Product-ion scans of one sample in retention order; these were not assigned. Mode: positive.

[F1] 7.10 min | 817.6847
<pre>
  817.6761,100
  799.6656,3
  759.6342,58
  758.5153,6
  465.3416,5
  184.0726,37
</pre>

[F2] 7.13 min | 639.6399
<pre>
  639.6367,100
  622.3146,5
  552.5283,4
  534.5251,14
  282.2803,1
  264.2697,4
  88.1134,39
</pre>

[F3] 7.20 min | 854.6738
<pre>
  854.6746,32
  796.6200,100
  753.5721,4
  184.0726,12
</pre>

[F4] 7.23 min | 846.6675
<pre>
  788.6152,100
  184.0740,22
</pre>

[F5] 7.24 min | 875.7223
<pre>
  788.6153,100
  184.0737,11
</pre>

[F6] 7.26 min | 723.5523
<pre>
  723.5626,84
  582.5439,100
  581.5400,20
  580.5371,25
</pre>

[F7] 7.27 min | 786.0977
<pre>
  767.6406,3
  184.0737,100
  125.0001,3
</pre>

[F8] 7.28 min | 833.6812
<pre>
  774.5752,100
  650.5840,58
</pre>

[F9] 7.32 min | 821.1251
<pre>
  821.1312,63
  814.6218,45
  809.6456,4
  808.6371,34
  808.5987,26
  808.5692,13
  807.6600,21
  807.6302,21
  807.5875,5
  806.5710,4
  791.5845,4
  775.5906,10
  774.5797,14
  763.5939,33
  762.6724,11
  762.6334,16
  762.5897,100
  762.5371,8
  762.5225,5
  761.6487,5
  761.5624,4
  761.5338,18
  749.5894,5
  749.5613,7
  748.5442,9
  680.5610,4
  679.5655,7
  650.5794,4
  638.6230,4
  638.5836,24
  631.5839,5
  624.5785,10
  530.3614,10
  506.3532,8
  185.0755,11
  184.0732,82
</pre>

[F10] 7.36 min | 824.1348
<pre>
  822.6270,4
  821.6578,7
  814.6419,14
  814.6144,6
  811.6873,6
  811.5992,7
  806.6387,5
  799.6851,3
  799.6627,6
  799.6288,4
  774.5775,4
  766.5695,7
  765.6118,3
  765.5613,4
  764.5850,30
  653.5483,3
  640.5886,27
  639.5837,13
  185.0769,9
  184.0730,100
</pre>

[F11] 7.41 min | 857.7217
<pre>
  857.7136,29
  799.6652,100
  184.0735,15
</pre>

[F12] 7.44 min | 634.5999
<pre>
  634.5945,54
  617.5161,51
  599.5019,100
  361.2732,10
  339.2882,63
  337.2728,31
  335.2574,10
  313.2741,60
  311.2667,5
  287.2387,6
  269.2289,4
  265.2526,3
  261.2216,11
  243.2105,7
  239.1508,12
  203.1801,3
  133.0868,3
</pre>

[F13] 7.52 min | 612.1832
<pre>
  612.1815,100
  595.1672,1
  579.1146,2
  577.5233,3
  577.4974,3
  577.4758,2
  576.5099,5
  576.4891,1
  491.0594,1
  490.0663,1
  417.0211,1
  415.0389,2
  402.9833,3
  357.0673,23
  356.0732,7
  355.9444,1
  355.0727,11
  341.2948,1
  339.2969,1
  339.2766,1
  338.2875,2
  337.2715,1
  328.9708,1
  314.2763,4
  313.2705,2
  312.2553,2
  283.0486,4
  282.0470,2
  281.0509,5
  268.9955,4
  266.9979,3
  223.0820,3
  222.0826,1
  221.0867,4
  147.0664,1
  73.0460,1
</pre>

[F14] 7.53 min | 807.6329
<pre>
  807.6258,100
  805.6610,1
  749.6320,14
  748.5654,16
  748.4938,1
  747.4772,1
  734.6046,1
  720.5699,1
  666.6027,1
  666.5790,1
  624.6195,1
  624.5645,6
  624.4977,1
  602.5240,1
  584.5750,1
  185.0772,1
  184.0712,7
  145.0987,1
  144.1568,3
  143.1535,5
</pre>

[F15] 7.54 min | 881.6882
<pre>
  881.6990,15
  863.6790,6
  863.6126,4
  823.6374,49
  821.6465,100
  821.4839,4
  819.5332,5
  800.1118,6
  796.6386,14
  794.5978,6
  794.5554,5
  780.5978,4
  762.5777,12
  638.5803,12
  184.0691,7
</pre>

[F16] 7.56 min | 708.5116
<pre>
  708.5102,100
  663.4525,73
  607.3923,36
  551.3283,23
  495.2668,16
  439.2028,2
</pre>

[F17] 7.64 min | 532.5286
<pre>
  532.5278,98
  515.4923,6
  515.4148,100
  515.3547,11
  347.2266,6
  329.2167,41
  151.0970,42
  143.0165,27
  89.0591,8
  89.0047,4
</pre>

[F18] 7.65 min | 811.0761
<pre>
  787.6654,15
  752.5887,15
  751.5798,100
  750.5947,6
  750.5732,13
  628.5890,4
  627.5887,67
  626.5948,15
  184.0734,12
</pre>

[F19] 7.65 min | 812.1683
<pre>
  812.1645,55
  810.6574,90
  809.6506,100
  808.5923,5
  788.6691,76
  787.6678,72
  782.6238,5
  777.6020,22
  776.5994,19
  752.5770,20
  751.5776,20
  750.5740,19
  653.6005,9
  652.6033,17
  628.6039,5
  628.5773,4
  627.5922,8
  626.5894,12
  185.0742,4
  184.0736,69
</pre>

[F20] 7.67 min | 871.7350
<pre>
  871.7370,16
  813.6853,100
  184.0740,16
</pre>

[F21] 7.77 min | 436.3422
<pre>
  436.3393,100
  419.3206,9
  391.2869,70
  353.2228,13
  353.1618,3
  279.1512,19
  167.0332,12
  149.0234,62
  113.1330,4
  84.0819,4
  71.0912,2
</pre>

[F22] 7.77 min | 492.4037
<pre>
  492.4093,68
  475.2943,39
  433.3394,4
  419.2365,17
  391.2786,3
  369.0182,8
  363.1760,16
  307.1059,11
  251.0506,11
  102.1276,100
  101.1089,6
</pre>

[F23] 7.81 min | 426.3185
<pre>
  426.3191,100
  417.3073,21
  411.3133,4
  339.2220,2
  262.2534,7
  240.0280,1
  222.0195,4
  162.9455,18
  102.1280,3
  100.1142,1
  88.1158,1
  86.0980,1
</pre>

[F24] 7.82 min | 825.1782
<pre>
  823.6735,16
  819.6329,3
  815.6999,9
  814.6951,42
  814.6671,30
  813.7263,13
  813.6785,100
  812.0920,4
  811.6718,3
  811.6379,12
  778.5710,4
  777.5891,20
  776.5829,33
  766.6247,7
  766.5974,19
  766.5565,3
  765.5884,59
  764.5940,11
  752.6058,8
  653.5936,4
  652.5934,20
  642.6118,25
  642.5367,4
  641.6096,34
  640.5838,7
  184.0720,77
  146.9802,3
</pre>

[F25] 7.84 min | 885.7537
<pre>
  827.6935,100
  825.6690,6
  184.0727,12
</pre>

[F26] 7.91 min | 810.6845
<pre>
  792.6685,100
  751.5756,17
  648.6270,6
  630.6162,44
  627.5881,7
  612.6069,14
  264.2690,22
  184.0732,41
</pre>

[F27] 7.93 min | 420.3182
<pre>
  420.3163,100
  411.3468,1
  411.3144,33
  390.7835,1
  385.3409,2
  385.3214,2
  367.3316,4
  337.2383,2
  337.2196,1
  337.2040,1
  325.0437,15
  313.0055,10
  297.0084,4
  294.1785,1
  288.2032,1
  264.2745,4
  264.2650,2
  252.9849,2
  250.2491,5
  249.1607,2
  240.9419,2
  240.0259,2
  222.0192,5
  171.1377,1
  162.9476,12
  150.0293,1
  149.0231,3
  118.9171,1
  104.1167,1
  88.1130,2
  84.0827,2
  72.0842,1
</pre>

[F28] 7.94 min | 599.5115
<pre>
  599.5146,100
  564.4836,2
  314.2714,2
  313.2726,1
  221.1490,1
  59.0630,17
</pre>

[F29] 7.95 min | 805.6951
<pre>
  805.6956,100
  802.6931,1
  801.7240,1
  801.6877,3
  787.6598,2
  786.6072,1
  764.5876,1
  762.5505,2
  749.6437,1
  747.5824,1
  746.4727,2
  745.4808,1
  664.5575,1
  622.4859,3
  600.4998,1
  415.2740,2
  414.2695,4
  413.2676,2
  187.0794,1
  186.0778,6
  185.0760,6
  184.0730,14
  143.1544,2
</pre>

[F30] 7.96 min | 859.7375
<pre>
  801.6836,100
  184.0732,17
</pre>

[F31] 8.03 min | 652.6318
<pre>
  650.5442,11
  635.5249,39
  635.3434,8
  634.6062,100
  617.6246,11
  617.5569,34
  617.5256,32
  616.6172,11
  616.5882,11
  616.5685,8
  604.5930,25
  575.5248,13
  575.5036,25
  547.4785,38
  547.4612,13
  519.4310,20
  491.3920,10
  465.3972,11
  435.3480,27
  408.3794,9
  407.3180,29
  383.3185,7
  381.3022,10
  379.2851,40
  355.3250,17
  355.2862,90
  354.3716,6
  353.2729,26
  337.2742,11
  286.2706,7
  285.2423,14
  268.2606,20
  264.2696,17
  263.2408,13
  262.2456,7
  88.1140,10
</pre>

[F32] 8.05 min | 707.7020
<pre>
  707.6998,100
  630.6116,1
  620.5945,6
  602.5882,15
  584.5951,1
  262.2542,3
  88.1135,25
</pre>

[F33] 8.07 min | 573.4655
<pre>
  573.4711,100
  556.4331,9
  59.0623,23
</pre>

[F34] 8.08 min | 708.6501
<pre>
  708.6500,32
  691.4489,8
  690.6772,8
  690.5381,5
  673.6026,8
  667.2150,23
  663.4518,87
  663.4167,15
  657.5051,8
  621.6114,10
  621.5895,10
  607.3850,61
  603.6004,11
  603.5793,35
  593.5774,5
  593.5620,7
  593.5225,24
  551.3588,12
  551.3356,20
  495.2996,7
  495.2675,35
  439.2021,10
  89.1158,12
  88.1136,100
  59.0651,8
</pre>

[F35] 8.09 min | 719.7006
<pre>
  719.7062,54
  701.6611,5
  659.4869,18
  646.6077,17
  628.6038,24
  620.5978,37
  610.6110,7
  602.5832,100
  584.5770,5
  572.5734,10
  321.1912,10
  280.2583,5
  264.2687,5
  262.2521,27
  184.0694,6
  74.0983,5
  59.0640,7
</pre>

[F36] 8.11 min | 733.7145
<pre>
  733.7091,100
  716.5499,3
  628.6078,19
  592.5797,19
  342.3098,32
  185.0856,7
  184.0758,21
  88.1128,19
</pre>

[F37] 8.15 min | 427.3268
<pre>
  427.3274,100
  418.3238,24
  368.3927,1
  308.2128,2
  295.2058,3
  264.2683,12
  222.0234,3
  222.0099,1
  185.1165,2
  184.0695,1
  162.9468,13
  136.9308,1
  135.9185,1
  118.9164,1
  91.0637,1
  86.0987,1
</pre>

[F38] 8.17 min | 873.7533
<pre>
  873.7513,16
  815.6987,100
  184.0730,15
</pre>

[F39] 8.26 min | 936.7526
<pre>
  936.7553,16
  878.7004,100
  851.6960,22
  792.6246,4
  184.0735,6
</pre>

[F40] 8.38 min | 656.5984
<pre>
  654.4982,6
  654.4672,9
  639.5499,7
  639.4509,12
  639.4194,7
  638.6535,24
  638.6326,100
  621.5593,6
  621.4166,14
  620.6183,23
  611.6153,14
  593.5925,6
  591.3821,63
  579.5242,7
  551.4904,11
  549.2998,8
  523.4534,15
  466.3996,6
  411.3384,13
  410.3357,8
  384.3228,5
  383.3102,8
  382.2974,8
  381.2986,10
  357.2920,15
  356.2925,14
  355.2860,11
  337.0739,6
  319.2930,5
  309.0459,26
  301.2897,5
  297.0124,8
  283.2788,15
  281.0081,9
  265.2742,9
  121.1040,5
</pre>

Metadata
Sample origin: Homo sapiens
Material: plasma
Method: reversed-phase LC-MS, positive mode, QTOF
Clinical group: healthy control
Treatment: rest
Study: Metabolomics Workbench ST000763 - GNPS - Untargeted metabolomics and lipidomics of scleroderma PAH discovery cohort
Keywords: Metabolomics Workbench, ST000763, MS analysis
